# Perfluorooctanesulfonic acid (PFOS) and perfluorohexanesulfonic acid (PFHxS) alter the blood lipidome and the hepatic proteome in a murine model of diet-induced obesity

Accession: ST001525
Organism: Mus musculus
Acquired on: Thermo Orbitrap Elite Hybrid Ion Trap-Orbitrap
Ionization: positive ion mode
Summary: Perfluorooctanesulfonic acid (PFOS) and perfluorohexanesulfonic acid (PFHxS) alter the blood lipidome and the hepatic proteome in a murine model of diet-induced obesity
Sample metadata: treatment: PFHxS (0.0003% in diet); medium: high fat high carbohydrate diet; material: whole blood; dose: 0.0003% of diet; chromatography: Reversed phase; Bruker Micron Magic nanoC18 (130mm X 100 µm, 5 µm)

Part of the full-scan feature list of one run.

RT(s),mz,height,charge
2030,379.172,1.9e3,-
2030,369.125,1.7e3,-
2030,363.022,1.4e3,-
2030,433.219,1.4e3,-
2030,352.981,1.2e3,-
2033,359.218,6.2e3,1
2033,425.215,4.1e3,-
2033,362.024,3.5e3,-
2033,391.209,3.3e3,-
2033,367.173,2.6e3,-
2033,477.282,2.1e3,-
2033,655.903,1.7e3,-
2033,395.241,1.3e3,-
2033,575.317,1.3e3,-
2033,445.256,1.2e3,-
2033,389.266,1.0e3,-
2033,350.166,9.9e2,-
2036,351.214,4.7e3,1
2036,438.197,3.7e3,-
2036,369.188,2.0e3,-
2036,353.146,2.0e3,-
2036,457.129,1.8e3,-
2036,387.250,1.8e3,-
2036,383.156,1.7e3,-
2036,567.047,1.7e3,-
2036,381.022,1.5e3,-
2036,387.214,1.4e3,-
2036,397.096,1.3e3,-
2039,636.399,2.3e3,-
2039,733.467,2.0e3,-
2039,428.891,1.7e3,-
2039,722.444,1.4e3,-
2039,744.457,1.3e3,-
2039,575.104,1.1e3,-
2039,481.261,9.4e2,-
2041,353.173,1.4e4,-
2041,389.251,1.1e4,1
2041,614.386,1.8e3,-
2041,457.256,1.5e3,-
2041,399.215,1.5e3,-
2041,371.220,9.0e2,-
2043,367.136,1.3e4,1
2043,644.912,2.5e3,-
2043,741.478,1.5e3,2
2043,503.297,1.5e3,-
2043,853.248,1.4e3,-
2044,374.114,1.2e4,1
2044,365.136,3.6e3,-
2044,352.267,2.8e3,-
2044,421.220,2.1e3,-
2044,595.159,1.7e3,-
2044,479.261,1.6e3,-
2044,524.313,1.2e3,-
2044,755.479,1.0e3,-
2044,383.098,1.0e3,-
2047,552.329,7.0e3,1
2047,401.159,6.2e3,-
2047,395.259,4.5e3,1
2047,353.230,4.3e3,-
2047,401.230,3.0e3,-
2047,397.275,2.5e3,-
2047,623.154,2.5e3,-
2047,746.967,1.5e3,-
2047,415.245,1.5e3,-
2047,434.230,1.4e3,-
2047,535.323,1.2e3,-
2047,419.204,1.2e3,-
2047,427.230,9.4e2,-
2049,371.316,3.8e3,-
2049,433.277,3.3e3,-
2049,363.214,3.3e3,-
2049,433.047,2.7e3,-
2049,428.322,1.8e3,-
2049,441.209,9.4e2,-
2052,437.193,1.7e4,-
2052,421.256,7.8e3,-
2052,353.040,7.3e3,-
2052,353.100,6.6e3,-
2052,473.039,6.4e3,-
2052,375.097,5.9e3,-
2052,373.081,5.4e3,1
2052,615.177,1.8e3,-
2052,395.105,1.8e3,-
2052,443.031,1.7e3,-
2052,369.125,1.7e3,-
2052,363.251,1.7e3,-
2052,358.048,1.4e3,-
2052,395.011,1.4e3,-
2052,416.069,1.3e3,-
2052,419.315,1.3e3,-
2052,427.088,1.2e3,-
2052,649.239,1.2e3,-
2052,403.209,1.2e3,-
2053,393.014,1.8e4,-
2053,501.077,1.2e4,1
2053,427.059,6.2e3,1
2053,852.247,2.9e3,-
2053,815.211,2.6e3,1
2053,401.058,2.4e3,-
2053,420.992,2.2e3,-
2053,392.288,2.0e3,-
2053,367.074,1.8e3,-
2053,406.139,1.8e3,-
2053,423.136,1.7e3,-
2053,361.032,1.7e3,-
2053,399.005,1.6e3,-
2053,557.172,1.6e3,-
2053,396.975,1.5e3,-
2053,404.979,1.3e3,-
2056,554.175,1.8e4,1
2056,480.157,7.2e3,1
2056,371.240,3.8e3,-
2056,521.117,3.2e3,1
2056,405.225,2.7e3,-
2056,435.235,2.3e3,-
2056,369.012,1.5e3,-
2056,383.168,1.3e3,-
2060,531.129,1.8e4,1
2060,365.170,1.2e4,-
2060,415.087,7.8e3,-
2060,459.271,2.8e3,-
2060,490.107,1.5e3,-
2060,454.237,1.4e3,-
2060,381.225,1.3e3,-
2060,576.409,1.3e3,-
2064,760.199,1.1e4,1
2064,850.249,4.7e3,1
2064,427.194,4.6e3,-
2064,596.143,4.5e3,-
2064,563.375,3.1e3,-
2064,417.261,2.0e3,-
2064,856.205,1.7e3,1
2064,697.953,1.3e3,-
2064,443.047,1.2e3,-
2064,817.211,1.2e3,-
2066,463.302,3.7e3,-
2066,765.154,3.5e3,1
2066,451.230,2.0e3,-
2066,719.465,1.9e3,2
2066,611.248,1.7e3,-
2066,675.940,1.3e3,-
2069,441.152,1.7e4,-
2069,556.172,4.0e3,-
2069,459.078,2.4e3,-
2069,427.068,1.9e3,-
2069,398.041,1.9e3,-
2069,578.344,1.7e3,-
2069,743.955,1.4e3,-
2069,633.889,1.3e3,-
2069,561.338,1.3e3,-
2069,395.117,1.1e3,-
2069,547.094,9.8e2,-
2073,924.267,2.1e3,1
2073,699.929,1.8e3,-
2073,443.083,1.3e3,-
2073,417.282,1.2e3,-
2073,680.394,1.2e3,-
2073,664.461,1.1e3,-
2073,369.279,1.0e3,-
2077,453.140,3.0e3,-
2077,362.913,2.7e3,-
2077,368.103,2.6e3,-
2077,855.204,2.1e3,-
2077,396.068,2.0e3,-
2077,423.235,1.9e3,-
2077,370.314,1.9e3,-
2077,361.266,1.5e3,-
2077,543.327,1.5e3,-
2077,503.084,1.5e3,-
2077,393.101,1.1e3,-
2081,367.992,2.9e3,-
2081,371.162,2.2e3,-
2081,502.086,1.4e3,-
2081,364.912,1.3e3,-
2081,765.969,1.1e3,-
2086,443.150,1.0e4,1
2086,350.145,3.5e3,-
2086,387.088,2.5e3,-
2086,567.047,1.8e3,-
2086,383.258,1.2e3,-
2089,393.210,2.1e3,-
2089,644.912,1.4e3,-
2089,926.267,1.2e3,-
2089,407.117,1.1e3,-
2090,470.086,1.3e3,-
2090,429.261,1.1e3,-
2092,435.134,4.2e3,-
2092,403.246,4.1e3,-
2092,379.263,2.7e3,-
2092,530.419,1.7e3,-
2092,373.235,1.0e3,-
2095,500.312,1.0e4,1
2095,501.086,4.8e3,-
2095,375.047,2.5e3,-
2095,439.136,1.1e3,-
2095,595.155,9.9e2,-
2095,363.022,9.7e2,-
2098,389.171,5.3e3,-
2098,421.232,2.8e3,-
2098,537.148,2.2e3,-
2098,671.897,1.3e3,-
2098,431.261,1.2e3,-
2098,660.906,1.0e3,-
2101,367.245,2.4e3,-
2101,432.885,1.8e3,-
2101,630.380,1.5e3,-
2101,447.272,1.4e3,-
2101,374.102,1.4e3,-
2101,625.392,1.3e3,-
2101,715.923,1.2e3,-
2101,627.871,1.1e3,-
2101,577.103,9.7e2,-
2103,532.113,4.9e3,-
2103,439.230,1.5e3,-
2103,696.418,1.3e3,-
2103,693.910,1.3e3,-
2103,718.432,1.2e3,-
2103,497.166,9.6e2,-
2107,563.106,6.0e3,-
2107,453.246,2.4e3,-
2107,437.236,2.3e3,-
2107,682.919,1.7e3,-
2107,674.406,1.6e3,-
2107,652.393,1.5e3,2
2107,487.302,1.3e3,-
2107,577.132,1.2e3,-
2107,547.077,9.3e2,-
2111,518.323,1.4e4,1
2111,405.261,9.7e3,1
2111,576.104,1.3e3,-
2111,603.156,1.2e3,-
2111,399.046,1.1e3,-
2111,423.199,1.1e3,-
2111,507.066,9.1e2,-
2111,435.148,8.7e2,-
2111,445.256,8.5e2,-
2113,398.066,5.0e3,-
2113,391.246,3.3e3,-
2113,481.262,1.5e3,-
2113,431.277,1.4e3,-
2113,353.070,1.3e3,-
2113,732.964,1.2e3,-
2113,455.313,1.1e3,-
2116,536.333,8.3e3,-
2116,550.312,4.4e3,-
2116,998.286,2.3e3,-
2116,463.266,1.7e3,-
2116,381.225,9.9e2,-
2116,457.082,9.5e2,-
2116,367.263,9.2e2,-
2119,551.106,6.0e3,-
2119,573.088,5.0e3,-
2119,461.287,2.9e3,-
2119,964.250,1.4e3,-
2119,433.292,1.4e3,-
2119,393.262,1.3e3,-
2122,621.416,1.4e3,-
2122,722.445,9.9e2,-
2130,384.098,8.5e3,1
2130,403.139,3.5e3,-
2130,629.193,3.1e3,-
2130,479.333,1.4e3,-
2130,595.135,1.4e3,-
2130,373.235,1.2e3,-
2130,448.099,8.7e2,-
2132,575.103,2.5e3,-
2132,427.068,1.5e3,-
2132,433.090,1.1e3,-
2132,507.083,1.1e3,-
2132,580.104,9.7e2,-
2134,359.101,9.4e3,1
2134,381.084,2.2e3,-
2134,908.236,1.6e3,1
2134,374.080,1.3e3,-
2134,375.251,1.1e3,-
2134,1003.241,1.0e3,-
2134,548.057,9.2e2,-
2135,361.234,1.7e4,1
2135,628.192,6.3e3,-
2135,1074.304,2.1e3,-
2135,664.416,1.2e3,-
2135,522.118,1.2e3,-
2135,429.298,1.1e3,-
2135,526.291,1.1e3,-
2135,545.114,1.0e3,-
2135,638.126,1.0e3,-
2135,460.988,8.5e2,-
2137,387.155,4.4e3,-
2137,443.112,1.6e3,-
2137,999.287,1.5e3,1
2137,667.174,1.1e3,-
2137,389.267,9.4e2,-
2140,532.113,4.3e3,-
2140,1079.259,1.3e3,-
2140,1077.260,1.2e3,-
2140,741.192,1.0e3,-
2140,425.110,9.9e2,-
2141,435.271,3.0e3,-
2141,563.125,3.0e3,-
2141,385.274,2.2e3,-
2141,963.249,1.5e3,-
2141,441.261,1.2e3,-
2141,353.070,1.2e3,-
2141,381.315,1.1e3,-
2141,704.210,1.1e3,-
2141,399.045,8.9e2,-
2144,357.260,2.6e3,-
2144,479.297,1.2e3,-
2144,472.096,1.0e3,-
2146,429.217,4.0e3,1
2146,524.273,1.5e3,-
2146,387.289,1.4e3,-
2146,552.018,9.1e2,-
2146,497.166,8.5e2,-
2146,451.125,7.6e2,-
2149,405.165,3.9e3,-
2149,389.230,2.2e3,-
2149,361.273,1.8e3,-
2149,559.307,1.7e3,-
2149,655.314,1.1e3,-
2149,547.076,1.1e3,-
2153,647.358,3.9e3,-
2153,691.385,3.6e3,-
2153,603.332,3.0e3,-
2153,686.429,2.6e3,-
2153,730.455,2.5e3,-
2153,669.403,1.3e3,-
2153,351.157,1.2e3,-
2154,735.411,3.3e3,-
2154,779.437,2.1e3,-
2154,445.241,1.3e3,-
2154,375.819,9.0e2,-
2160,414.215,1.2e4,1
2160,768.536,1.1e4,1
2160,358.248,8.8e3,-
2160,751.509,7.8e3,1
2160,421.317,4.4e3,-
2160,414.206,2.0e3,-
2160,449.348,1.7e3,-
2160,375.810,1.6e3,-
2160,528.197,1.4e3,-
2160,431.261,1.3e3,-
2163,382.208,1.8e3,-
2163,376.547,1.5e3,-
2164,375.844,8.8e2,-
2165,383.080,9.1e3,-
2165,350.987,8.1e3,-
2165,464.208,2.0e3,-
2165,389.251,1.1e3,-
2170,393.298,1.0e4,1
2170,427.282,1.4e3,-
2170,369.125,1.4e3,-
2170,664.416,1.2e3,-
2174,395.063,1.7e4,1
2174,381.101,1.3e4,1
2174,399.021,8.8e3,1
2174,496.339,4.0e3,1
2174,537.338,3.5e3,-
2174,544.338,2.9e3,1
2174,396.062,2.9e3,-
2174,480.157,2.8e3,-
2174,1072.305,2.5e3,1
2174,504.344,2.5e3,-
2174,650.436,2.3e3,-
2174,375.214,2.1e3,-
2174,377.230,1.9e3,-
2174,385.178,1.9e3,-
2174,1040.267,1.7e3,-
2174,479.262,1.6e3,-
2174,393.210,1.5e3,-
2174,423.236,1.5e3,-
2174,364.912,1.5e3,-
2174,710.147,1.4e3,-
2174,526.328,1.4e3,-
2174,1075.304,1.3e3,-
2174,1077.260,1.3e3,1
2174,478.997,1.0e3,-
2174,783.165,9.7e2,-
2179,381.280,1.7e4,-
2179,478.329,6.5e3,-
2179,379.264,3.8e3,-
2179,502.328,2.9e3,-
2179,522.354,2.6e3,-
2179,835.500,2.2e3,1
2179,397.275,2.2e3,-
2179,415.320,1.6e3,-
2179,510.318,1.6e3,-
2179,370.295,1.3e3,-
2179,382.045,1.3e3,-
2179,399.046,1.3e3,-
2179,545.114,1.1e3,-
2179,576.409,1.1e3,-
2179,445.313,1.0e3,-
2183,423.142,1.6e4,1
2183,703.422,4.7e3,1
2183,383.149,4.0e3,-
2183,659.396,3.6e3,1
2183,791.474,3.5e3,1
2183,742.492,2.9e3,1
2183,383.295,2.8e3,-
